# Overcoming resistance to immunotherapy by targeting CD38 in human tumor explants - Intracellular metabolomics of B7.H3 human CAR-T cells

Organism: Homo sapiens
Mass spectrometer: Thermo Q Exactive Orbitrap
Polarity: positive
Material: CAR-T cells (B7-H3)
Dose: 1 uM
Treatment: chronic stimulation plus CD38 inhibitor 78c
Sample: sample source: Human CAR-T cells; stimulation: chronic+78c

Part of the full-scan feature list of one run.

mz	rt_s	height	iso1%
468.136	280	5.4e5	-
200.093	280	2.6e5	-
328.173	280	2.4e5	-
392.119	281	2.1e6	17
327.012	281	1.7e6	-
146.081	281	5.1e5	-
237.087	281	4.7e5	-
139.067	281	4.3e5	-
243.050	281	4.1e5	-
339.130	281	4.0e5	-
162.113	281	3.4e5	-
113.024	281	2.7e5	-
599.086	281	2.5e5	-
322.095	281	2.3e5	-
111.081	282	9.7e5	-
300.069	282	7.3e5	-
289.042	283	5.6e5	-
306.082	283	4.4e5	-
289.034	283	2.4e5	-
436.109	284	2.1e6	20
155.045	284	6.3e5	-
235.069	284	3.2e5	-
328.015	284	2.6e5	-
103.087	286	2.0e6	-
270.109	286	4.0e5	-
193.084	286	3.6e5	-
145.106	287	2.4e5	-
195.088	288	6.4e5	-
217.120	288	5.8e5	-
231.124	288	4.4e5	-
229.109	288	4.2e5	-
129.099	288	3.2e5	-
230.104	288	3.2e5	-
262.130	288	3.0e5	-
246.117	288	2.6e5	-
226.083	288	2.3e5	-
229.082	290	1.5e6	-
305.077	290	8.6e5	-
175.117	290	5.9e5	-
295.140	290	2.4e5	-
278.114	291	1.7e6	-
174.107	291	4.4e5	-
245.114	293	2.1e6	-
463.159	293	1.1e6	-
103.054	293	8.4e5	-
242.077	293	2.9e5	-
172.107	293	2.8e5	-
152.108	294	1.4e6	-
248.151	294	1.2e6	-
158.090	294	1.1e6	-
114.073	294	9.3e5	-
199.117	294	6.5e5	-
414.246	294	4.4e5	-
220.077	294	4.1e5	-
144.081	294	3.3e5	-
110.078	294	3.1e5	-
146.118	294	2.7e5	-
218.212	294	2.6e5	-
290.087	295	8.5e5	-
169.085	295	7.7e5	-
178.118	295	7.2e5	-
118.065	295	6.7e5	-
229.155	295	4.0e5	-
279.117	295	2.5e5	-
176.122	296	1.0e6	-
140.080	296	1.0e6	-
129.110	296	7.2e5	-
217.140	296	6.3e5	-
250.192	296	3.0e5	-
126.103	297	1.7e6	-
179.093	297	1.5e6	-
153.114	297	1.0e6	-
87.092	297	1.0e6	-
128.082	297	9.6e5	-
194.104	297	7.1e5	-
169.109	297	6.8e5	-
217.120	297	6.2e5	-
161.082	297	6.2e5	-
191.093	297	5.7e5	-
130.098	297	4.5e5	-
144.077	297	4.5e5	-
195.124	297	4.4e5	-
176.124	297	4.0e5	-
223.119	297	4.0e5	-
233.115	297	3.9e5	-
99.092	297	3.9e5	-
229.120	297	3.8e5	-
183.124	297	3.7e5	-
241.120	297	3.6e5	-
127.098	297	3.5e5	-
247.131	297	3.4e5	-
230.140	297	3.4e5	-
84.056	297	3.0e5	-
151.061	297	2.9e5	-
84.064	297	2.9e5	-
221.104	297	2.8e5	-
129.111	297	2.7e5	-
139.062	297	2.3e5	-
158.045	298	7.6e5	-
286.188	298	3.1e5	-
309.127	298	2.7e5	-
287.088	300	1.4e6	16
256.093	300	5.7e5	-
186.088	300	3.0e5	-
105.066	301	2.5e5	-
301.103	302	6.6e5	-
141.077	302	6.1e5	-
251.124	302	4.7e5	-
116.082	302	3.6e5	-
113.071	303	1.9e6	-
242.114	303	1.4e6	-
168.113	303	1.2e6	-
139.098	303	9.0e5	-
127.050	303	8.5e5	-
117.066	303	7.8e5	-
144.113	303	7.2e5	-
177.114	303	6.9e5	-
209.104	303	6.8e5	-
145.097	303	5.9e5	-
142.098	303	5.8e5	-
134.072	303	5.4e5	-
211.119	303	3.9e5	-
416.102	303	3.8e5	-
214.109	303	3.7e5	-
146.093	303	3.5e5	-
187.098	303	3.5e5	-
156.113	303	3.3e5	-
230.212	303	2.6e5	-
291.082	303	2.5e5	-
224.103	303	2.4e5	-
148.054	304	2.9e5	-
213.104	304	2.7e5	-
113.035	305	2.4e5	-
189.074	307	1.5e6	-
257.094	307	4.0e5	-
232.094	310	1.7e6	-
171.077	310	1.7e6	10
193.109	310	1.5e6	-
123.067	310	1.2e6	-
155.093	310	1.0e6	-
167.093	310	9.9e5	-
181.109	310	9.4e5	-
273.119	310	8.7e5	-
194.104	310	8.7e5	-
218.104	310	8.4e5	-
189.087	310	7.9e5	-
205.109	310	7.1e5	-
199.072	310	6.9e5	-
161.082	310	6.8e5	-
232.120	310	6.8e5	-
197.104	310	6.7e5	-
208.120	310	6.2e5	-
209.104	310	6.2e5	-
124.051	310	5.3e5	-
234.135	310	5.0e5	-
175.072	310	4.8e5	-
240.098	310	4.4e5	-
284.124	310	4.3e5	-
250.130	310	4.3e5	-
135.067	310	4.2e5	-
285.072	310	3.9e5	-
331.131	310	3.8e5	-
257.114	310	3.4e5	-
219.124	310	3.3e5	-
293.124	310	3.3e5	-
249.135	310	3.1e5	-
271.130	310	3.1e5	-
229.120	310	3.0e5	-
187.080	310	2.9e5	-
225.135	310	2.7e5	-
266.114	310	2.5e5	-
236.115	310	2.4e5	-
123.081	311	1.7e6	-
123.056	311	1.3e6	-
226.069	311	4.9e5	-
98.097	311	2.9e5	-
244.082	312	3.1e5	-
172.108	312	3.1e5	-
459.159	312	2.5e5	-
185.099	312	2.4e5	-
248.094	314	5.8e5	-
87.055	314	5.8e5	-
159.028	314	4.8e5	-
148.054	314	4.5e5	-
158.123	314	3.4e5	-
186.089	314	3.4e5	-
169.134	314	3.2e5	-
307.077	314	2.7e5	-
101.071	315	1.7e6	-
112.040	315	7.8e5	-
89.071	315	7.5e5	-
314.088	315	7.1e5	-
202.095	315	7.0e5	-
168.066	315	5.3e5	-
158.111	315	4.5e5	-
116.082	315	4.0e5	-
334.223	315	3.4e5	-
313.092	315	3.4e5	-
273.109	315	3.1e5	-
158.093	315	3.1e5	-
